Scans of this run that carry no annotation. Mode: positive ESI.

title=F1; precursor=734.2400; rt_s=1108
m/z (Th)	int
184.108	66
185.093	12
684.408	14
685.255	100
END

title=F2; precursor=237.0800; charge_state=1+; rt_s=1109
m/z (Th)	int
109.115	5
123.165	7
138.143	12
177.170	20
179.146	23
191.164	5
195.197	15
209.024	4
218.252	4
219.235	100
220.260	13
END

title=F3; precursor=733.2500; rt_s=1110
m/z (Th)	int
184.060	100
185.058	4
237.070	4
683.410	10
684.233	80
END

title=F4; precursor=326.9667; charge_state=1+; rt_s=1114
m/z (Th)	int
137.153	15
169.170	14
177.226	41
179.189	10
195.182	14
197.189	20
239.227	23
251.042	18
253.202	10
267.119	50
269.187	18
281.214	23
308.319	29
309.266	100
END

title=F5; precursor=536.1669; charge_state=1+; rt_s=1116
m/z (Th)	int
147.066	14
149.046	47
167.056	5
221.085	13
223.065	12
281.052	100
299.063	65
326.967	12
341.019	16
344.978	15
359.030	11
415.039	50
END

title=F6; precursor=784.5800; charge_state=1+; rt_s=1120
m/z (Th)	int
184.002	100
185.031	17
186.052	6
725.481	16
END

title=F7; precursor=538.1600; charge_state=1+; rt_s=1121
m/z (Th)	int
281.149	7
282.144	5
283.045	7
505.173	32
520.244	12
521.212	100
END

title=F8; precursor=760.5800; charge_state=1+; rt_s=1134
m/z (Th)	int
184.073	100
185.039	19
END

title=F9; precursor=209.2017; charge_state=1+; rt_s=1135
m/z (Th)	int
113.140	5
135.129	8
149.151	44
151.162	8
165.189	4
166.183	10
167.162	32
168.109	4
177.166	5
181.198	4
182.203	59
191.108	100
END

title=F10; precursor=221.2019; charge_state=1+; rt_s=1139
m/z (Th)	int
109.123	5
119.095	5
150.143	7
151.195	6
161.149	6
163.204	10
165.045	8
175.045	15
179.222	23
193.186	21
203.171	100
204.260	15
END

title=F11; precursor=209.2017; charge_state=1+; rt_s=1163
m/z (Th)	int
100.133	22
113.125	7
121.137	4
124.140	17
137.183	5
139.110	33
149.013	56
150.949	14
152.108	46
153.132	12
167.090	42
182.106	75
191.134	100
192.218	27
END

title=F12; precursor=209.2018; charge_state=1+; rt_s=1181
m/z (Th)	int
121.064	6
135.153	5
149.017	41
151.151	9
152.134	46
153.091	14
163.199	10
167.062	30
181.153	4
182.187	63
191.070	100
192.207	25
206.234	4
END

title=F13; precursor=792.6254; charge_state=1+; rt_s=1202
m/z (Th)	int
104.107	29
184.074	100
262.254	16
478.330	17
774.584	6
END

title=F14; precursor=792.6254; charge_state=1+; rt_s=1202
m/z (Th)	int
184.128	12
262.326	11
478.382	33
612.735	19
614.820	6
630.630	10
651.581	51
664.169	23
733.463	37
734.692	27
756.781	5
774.698	100
775.651	7
END

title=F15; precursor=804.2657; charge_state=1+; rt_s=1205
m/z (Th)	int
237.104	17
754.684	16
755.307	100
END

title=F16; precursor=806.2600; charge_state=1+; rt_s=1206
m/z (Th)	int
237.080	100
238.081	28
239.077	28
311.099	5
END

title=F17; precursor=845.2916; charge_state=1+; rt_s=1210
m/z (Th)	int
478.404	51
504.424	98
505.496	24
506.428	12
562.490	12
588.630	17
589.573	13
760.811	38
774.669	59
784.033	14
784.896	100
785.852	46
798.770	13
815.404	22
END

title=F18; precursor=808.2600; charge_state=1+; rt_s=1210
m/z (Th)	int
146.982	6
184.075	4
237.080	100
238.081	51
239.077	70
240.078	15
241.073	7
264.268	5
265.272	5
311.099	4
313.097	5
END

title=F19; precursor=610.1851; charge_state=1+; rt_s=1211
m/z (Th)	int
147.066	4
149.046	14
221.085	31
239.096	9
267.000	11
281.053	20
285.011	20
299.063	12
355.071	100
400.986	15
415.039	10
418.997	4
END

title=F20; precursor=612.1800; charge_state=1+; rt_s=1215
m/z (Th)	int
149.045	21
221.085	37
222.086	10
223.082	16
281.052	17
283.050	15
285.011	20
287.008	15
299.062	10
355.071	58
356.072	36
357.069	100
402.984	19
417.036	12
END

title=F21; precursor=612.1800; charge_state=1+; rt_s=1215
m/z (Th)	int
355.099	55
356.117	35
357.084	100
373.246	6
579.275	8
595.137	6
END

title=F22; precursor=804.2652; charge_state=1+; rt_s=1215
m/z (Th)	int
237.053	16
754.659	12
755.276	100
END

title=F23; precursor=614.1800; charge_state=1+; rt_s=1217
m/z (Th)	int
149.045	20
221.085	25
222.086	12
223.082	27
283.049	24
287.008	26
301.060	12
355.072	19
356.072	27
357.069	100
358.070	48
359.067	61
402.984	13
404.982	15
END

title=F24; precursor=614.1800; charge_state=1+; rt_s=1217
m/z (Th)	int
223.157	5
283.054	5
355.039	18
356.087	27
357.038	100
358.082	46
359.046	65
373.113	5
375.084	5
581.099	12
597.119	10
END

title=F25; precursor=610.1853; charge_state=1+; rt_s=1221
m/z (Th)	int
149.045	15
221.085	32
239.096	9
267.000	11
281.052	21
285.011	21
299.063	14
355.071	100
400.986	15
415.038	11
END

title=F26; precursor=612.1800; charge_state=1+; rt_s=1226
m/z (Th)	int
149.046	21
221.085	37
223.082	16
239.096	10
281.052	18
283.049	13
285.011	24
287.008	13
301.059	10
355.071	70
356.072	38
357.069	100
402.984	20
417.035	13
END

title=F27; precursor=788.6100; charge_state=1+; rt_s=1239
m/z (Th)	int
125.000	4
184.074	100
185.077	24
186.078	10
END

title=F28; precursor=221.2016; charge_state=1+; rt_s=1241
m/z (Th)	int
125.106	7
133.133	4
161.136	16
162.081	5
165.146	7
175.174	16
179.202	9
193.226	15
203.151	100
204.099	10
END

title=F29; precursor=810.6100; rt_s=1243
m/z (Th)	int
146.982	7
184.074	100
185.078	6
264.270	12
627.525	12
630.620	4
751.519	8
END

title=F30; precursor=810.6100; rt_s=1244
m/z (Th)	int
184.064	38
626.550	10
627.548	12
630.634	47
648.634	23
749.712	7
750.571	66
751.512	100
792.630	6
END

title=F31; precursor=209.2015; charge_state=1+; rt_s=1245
m/z (Th)	int
124.132	13
135.121	7
139.181	31
149.047	55
151.128	7
152.183	43
163.200	10
166.142	10
167.098	41
181.231	4
182.225	73
191.154	100
END

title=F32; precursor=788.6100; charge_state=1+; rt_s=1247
m/z (Th)	int
184.017	100
185.022	24
185.999	9
END

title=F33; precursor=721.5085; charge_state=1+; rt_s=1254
m/z (Th)	int
184.088	30
421.139	15
446.424	38
463.172	44
491.396	28
509.486	27
541.757	16
591.518	65
619.108	15
639.543	19
663.701	100
677.744	23
703.862	34
704.848	22
END

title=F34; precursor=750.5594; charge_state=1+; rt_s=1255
m/z (Th)	int
184.074	100
185.078	22
186.079	7
551.332	6
END

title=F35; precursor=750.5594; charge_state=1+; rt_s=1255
m/z (Th)	int
184.112	100
185.034	22
185.968	4
609.719	4
625.640	17
626.670	13
663.594	42
690.727	4
712.025	5
732.532	7
733.814	6
END

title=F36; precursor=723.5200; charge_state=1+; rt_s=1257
m/z (Th)	int
599.595	21
608.397	4
663.501	64
664.538	100
705.516	31
706.581	16
END

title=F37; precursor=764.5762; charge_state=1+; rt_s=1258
m/z (Th)	int
102.128	100
184.074	5
END

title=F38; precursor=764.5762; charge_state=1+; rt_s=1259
m/z (Th)	int
184.144	2
378.368	2
404.388	2
583.605	2
584.675	2
623.477	1
663.499	12
706.917	1
720.776	1
726.218	2
746.602	5
747.557	3
748.713	1
764.569	100
END

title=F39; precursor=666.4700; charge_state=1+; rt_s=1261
m/z (Th)	int
440.209	6
441.212	12
442.214	8
496.271	29
497.275	94
498.278	100
552.333	10
553.336	52
554.340	84
609.396	8
610.403	34
END

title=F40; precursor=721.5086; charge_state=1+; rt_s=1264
m/z (Th)	int
184.155	100
255.235	60
256.268	44
283.263	48
451.181	42
503.091	47
591.407	68
661.539	47
663.304	45
683.221	50
689.468	40
702.862	51
704.363	94
717.127	39
END

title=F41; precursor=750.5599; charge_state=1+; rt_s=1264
m/z (Th)	int
184.074	100
185.078	21
186.078	5
END

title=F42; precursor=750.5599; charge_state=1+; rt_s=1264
m/z (Th)	int
184.144	100
185.131	22
609.525	23
625.672	26
626.624	26
663.610	20
691.218	19
706.839	17
707.620	23
712.500	8
715.666	13
731.550	9
732.707	38
733.700	10
END

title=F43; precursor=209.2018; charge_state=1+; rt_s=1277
m/z (Th)	int
100.102	23
113.023	5
121.127	8
124.076	19
135.174	5
138.169	6
149.013	66
151.153	14
152.171	47
163.122	7
167.100	43
173.113	4
191.196	100
END

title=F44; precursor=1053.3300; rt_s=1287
m/z (Th)	int
717.485	23
784.562	22
903.525	55
919.698	40
959.323	25
968.019	43
968.793	53
979.805	25
993.696	61
995.884	22
1017.794	34
1034.948	61
1035.921	100
1036.890	28
END

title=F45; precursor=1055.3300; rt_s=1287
m/z (Th)	int
381.105	32
707.365	25
712.921	24
756.661	28
794.771	30
839.774	29
905.395	41
908.743	54
970.652	100
982.012	33
996.523	32
997.580	79
1035.584	25
1037.857	73
END

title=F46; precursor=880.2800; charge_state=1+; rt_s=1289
m/z (Th)	int
237.080	100
238.081	26
239.077	23
311.099	5
END

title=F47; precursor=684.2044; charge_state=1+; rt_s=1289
m/z (Th)	int
149.046	32
207.033	9
221.085	47
225.044	28
239.096	13
267.000	10
281.053	20
285.011	21
299.063	12
341.019	100
355.072	56
359.030	69
400.986	17
429.091	28
END

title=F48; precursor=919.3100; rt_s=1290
m/z (Th)	int
492.421	22
768.714	100
769.738	59
818.691	33
833.752	35
834.686	87
844.617	19
858.779	15
859.681	42
860.689	33
861.708	24
900.273	22
901.560	48
906.178	18
END

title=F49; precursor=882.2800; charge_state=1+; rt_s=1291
m/z (Th)	int
163.061	5
237.080	100
238.081	40
239.077	55
240.078	10
END

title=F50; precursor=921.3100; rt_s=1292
m/z (Th)	int
403.401	31
621.570	31
639.627	25
749.186	24
819.634	48
835.773	75
836.894	86
839.733	34
844.834	26
860.745	44
861.646	69
892.292	31
903.608	100
904.746	48
END

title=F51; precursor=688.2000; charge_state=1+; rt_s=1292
m/z (Th)	int
343.046	12
344.063	6
345.019	6
355.133	5
356.143	8
357.111	20
358.080	9
359.109	9
429.178	15
430.162	25
431.107	100
432.156	61
433.092	84
671.068	5
END

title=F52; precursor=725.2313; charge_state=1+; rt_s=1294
m/z (Th)	int
264.214	19
311.343	12
386.187	5
544.610	61
545.589	27
562.702	15
600.497	7
665.578	6
666.691	7
681.473	100
682.572	42
707.538	24
708.635	11
717.243	16
END

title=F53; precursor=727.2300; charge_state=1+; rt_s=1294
m/z (Th)	int
265.149	17
317.379	18
481.486	16
482.456	23
517.552	25
546.538	30
667.390	31
669.428	20
683.655	62
695.427	23
698.577	18
708.649	57
709.536	19
710.648	100
END

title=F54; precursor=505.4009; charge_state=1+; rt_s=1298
m/z (Th)	int
323.240	3
351.232	3
417.257	4
445.276	11
446.245	6
447.265	14
459.255	3
469.379	4
470.222	3
487.376	33
488.344	17
496.847	29
497.512	8
505.394	100
END

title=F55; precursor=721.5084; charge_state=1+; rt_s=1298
m/z (Th)	int
100.973	7
117.070	7
133.861	6
184.074	100
185.078	10
187.094	6
238.785	6
280.984	7
335.695	6
469.951	8
498.773	6
523.942	6
568.917	6
651.541	8
END

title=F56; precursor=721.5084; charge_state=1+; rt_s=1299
m/z (Th)	int
183.968	100
299.074	20
571.533	20
591.282	56
636.440	44
661.404	95
662.292	27
663.422	41
675.225	23
685.002	26
689.506	23
694.831	20
702.884	43
703.607	71
END

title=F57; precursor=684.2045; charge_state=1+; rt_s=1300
m/z (Th)	int
149.046	27
207.033	9
221.085	43
225.044	24
239.096	12
267.000	9
281.052	17
285.011	17
299.063	11
341.019	100
355.071	66
359.030	66
400.986	15
429.090	39
END

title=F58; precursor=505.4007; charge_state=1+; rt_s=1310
m/z (Th)	int
295.232	2
311.354	2
441.364	2
445.227	3
446.295	2
447.325	24
459.483	3
469.355	3
470.429	2
483.827	2
487.413	19
488.344	9
497.040	27
505.408	100
END

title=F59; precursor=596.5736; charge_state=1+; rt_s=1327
m/z (Th)	int
262.764	7
355.372	11
425.728	10
467.354	34
523.231	74
536.516	22
537.331	20
538.329	36
539.262	10
560.103	11
561.446	8
577.702	33
578.452	29
579.437	100
END

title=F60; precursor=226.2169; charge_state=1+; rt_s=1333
m/z (Th)	int
86.106	26
100.113	28
140.160	1
141.138	17
150.115	5
166.118	22
167.147	19
168.154	5
169.167	3
180.158	1
208.123	9
209.244	3
226.216	100
END

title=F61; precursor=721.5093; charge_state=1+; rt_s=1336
m/z (Th)	int
135.979	16
164.164	14
184.074	100
185.080	21
202.795	18
238.966	19
275.937	15
337.752	21
365.379	17
424.941	17
616.661	18
END

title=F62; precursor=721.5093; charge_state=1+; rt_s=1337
m/z (Th)	int
184.093	18
589.437	18
591.398	31
631.554	23
636.489	37
647.270	19
661.377	92
663.340	67
677.237	24
685.571	27
702.183	18
703.659	100
704.536	47
712.529	28
END

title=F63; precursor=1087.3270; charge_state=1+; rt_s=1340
m/z (Th)	int
784.740	28
849.895	22
863.598	24
899.995	19
938.720	45
940.605	19
1028.090	42
1030.805	17
1039.153	45
1044.052	34
1054.889	100
1058.122	17
1070.106	85
1071.165	74
END

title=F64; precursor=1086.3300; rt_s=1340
m/z (Th)	int
851.521	23
986.544	15
1001.337	24
1026.146	30
1026.929	43
1028.310	32
1037.148	16
1041.009	25
1043.053	34
1050.838	57
1053.279	70
1054.858	23
1068.346	82
1069.164	100
END

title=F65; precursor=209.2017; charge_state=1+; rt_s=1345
m/z (Th)	int
100.102	5
124.068	7
125.137	3
149.070	18
151.004	2
163.156	1
166.034	4
167.080	11
182.183	28
191.097	25
209.199	100
END

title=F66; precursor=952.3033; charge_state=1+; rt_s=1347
m/z (Th)	int
237.083	13
681.189	5
902.317	12
903.270	100
END

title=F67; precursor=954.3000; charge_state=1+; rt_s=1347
m/z (Th)	int
163.061	4
223.065	5
237.081	100
238.081	25
239.077	18
311.100	5
END

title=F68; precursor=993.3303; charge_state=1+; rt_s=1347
m/z (Th)	int
771.373	7
816.662	6
822.838	8
827.701	6
831.185	35
905.225	100
907.825	17
908.776	7
932.800	18
933.997	8
935.793	43
975.026	20
975.992	38
976.912	14
END

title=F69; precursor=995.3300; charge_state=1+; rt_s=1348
m/z (Th)	int
669.404	9
773.163	11
833.062	24
835.754	13
905.272	11
907.204	100
935.625	11
936.685	25
937.534	7
948.683	9
951.218	7
952.465	16
977.105	16
977.940	8
END

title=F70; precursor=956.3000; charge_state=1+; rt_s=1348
m/z (Th)	int
163.061	5
223.065	5
237.080	100
238.081	43
239.077	47
240.078	8
END

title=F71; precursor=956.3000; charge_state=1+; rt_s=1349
m/z (Th)	int
237.101	6
906.261	16
907.267	100
END

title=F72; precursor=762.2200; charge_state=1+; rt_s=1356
m/z (Th)	int
149.046	100
221.085	55
281.052	83
282.053	66
283.050	86
299.063	59
300.063	44
301.061	58
342.020	41
343.017	67
357.069	41
361.028	55
417.036	61
418.037	40
END

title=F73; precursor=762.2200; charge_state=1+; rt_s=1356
m/z (Th)	int
281.055	70
282.060	55
283.033	80
284.019	27
429.097	17
430.135	25
431.083	59
432.092	32
433.120	25
503.131	19
504.143	39
505.145	100
506.142	89
507.142	73
END

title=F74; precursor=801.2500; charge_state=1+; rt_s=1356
m/z (Th)	int
184.045	100
185.030	11
186.221	8
505.915	5
518.403	5
548.311	5
700.187	4
757.648	7
782.891	21
783.735	13
END

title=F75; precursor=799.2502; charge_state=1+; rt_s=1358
m/z (Th)	int
184.084	100
547.358	6
739.585	7
740.779	5
781.751	25
END

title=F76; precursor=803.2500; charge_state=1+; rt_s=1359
m/z (Th)	int
184.062	100
185.102	15
186.047	7
414.352	14
509.407	7
661.726	12
673.465	5
679.734	18
680.669	7
743.121	11
759.603	77
760.545	69
784.792	13
785.695	27
END

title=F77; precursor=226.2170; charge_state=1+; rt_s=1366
m/z (Th)	int
122.136	5
123.150	20
126.167	6
127.129	8
141.141	79
150.157	32
155.149	13
166.141	100
167.162	94
168.198	27
180.133	5
184.178	8
208.209	30
209.209	11
END

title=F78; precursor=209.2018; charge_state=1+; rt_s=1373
m/z (Th)	int
124.154	23
135.094	5
139.159	47
149.104	56
151.123	7
152.180	60
153.186	23
167.079	47
168.134	5
182.215	100
191.183	98
192.206	35
END

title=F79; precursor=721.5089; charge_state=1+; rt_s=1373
m/z (Th)	int
141.069	42
171.203	42
184.074	100
206.029	41
207.259	49
279.340	42
285.347	46
371.168	51
371.797	50
512.882	43
553.678	45
572.431	58
657.973	58
712.930	50
END

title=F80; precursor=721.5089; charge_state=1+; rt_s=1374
m/z (Th)	int
493.369	18
571.306	20
591.281	27
633.558	19
636.588	31
660.914	19
661.671	47
663.034	54
677.493	19
685.588	24
691.462	28
702.737	28
703.556	100
704.482	43
END

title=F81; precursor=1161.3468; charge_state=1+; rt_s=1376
m/z (Th)	int
281.156	39
356.205	52
356.849	39
803.636	47
814.270	97
842.331	49
921.809	59
1080.915	74
1099.642	40
1101.779	45
1102.842	96
1104.939	66
1113.367	100
1144.657	63
END

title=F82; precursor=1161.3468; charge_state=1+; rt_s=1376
m/z (Th)	int
430.254	87
490.416	50
563.250	45
795.760	66
812.879	62
998.926	45
1047.248	59
1076.615	72
1101.877	55
1102.780	76
1111.315	100
1112.354	47
1142.999	56
1144.243	92
END

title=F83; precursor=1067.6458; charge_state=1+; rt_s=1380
m/z (Th)	int
787.333	14
843.396	76
899.458	95
955.521	100
1011.584	20
END

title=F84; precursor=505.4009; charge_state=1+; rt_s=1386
m/z (Th)	int
193.095	8
253.218	17
364.365	11
407.248	13
421.189	9
429.290	13
443.274	8
444.885	18
447.415	24
475.997	11
487.374	100
488.380	40
496.863	99
497.565	14
END

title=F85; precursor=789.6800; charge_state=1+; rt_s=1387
m/z (Th)	int
184.058	100
185.067	27
186.038	10
771.739	24
END

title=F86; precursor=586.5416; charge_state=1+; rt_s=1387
m/z (Th)	int
285.208	6
313.314	23
341.273	9
528.369	6
551.502	39
569.359	100
577.855	5
586.537	76
END

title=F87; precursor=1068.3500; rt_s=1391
m/z (Th)	int
759.561	6
784.608	4
787.623	24
956.682	11
1012.077	11
1012.722	100
1050.643	4
END

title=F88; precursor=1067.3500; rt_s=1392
m/z (Th)	int
955.620	10
1011.745	100
1048.932	5
END

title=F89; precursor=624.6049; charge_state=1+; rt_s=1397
m/z (Th)	int
134.133	23
325.285	21
339.804	15
386.429	18
439.401	32
512.496	14
564.696	43
568.503	23
571.511	14
592.784	32
596.887	21
606.681	100
607.691	16
615.828	74
END

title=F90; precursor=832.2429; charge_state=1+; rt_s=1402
m/z (Th)	int
147.066	8
149.046	29
221.085	47
225.044	15
239.096	14
267.000	10
281.052	46
285.011	20
299.063	31
341.019	27
355.071	100
359.030	16
400.986	12
415.039	23
END

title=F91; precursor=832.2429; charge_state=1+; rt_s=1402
m/z (Th)	int
267.005	5
281.048	18
299.041	5
341.031	4
355.067	100
429.084	14
503.118	19
577.124	6
815.173	6
END

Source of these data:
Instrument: LTQ Velos ETD
This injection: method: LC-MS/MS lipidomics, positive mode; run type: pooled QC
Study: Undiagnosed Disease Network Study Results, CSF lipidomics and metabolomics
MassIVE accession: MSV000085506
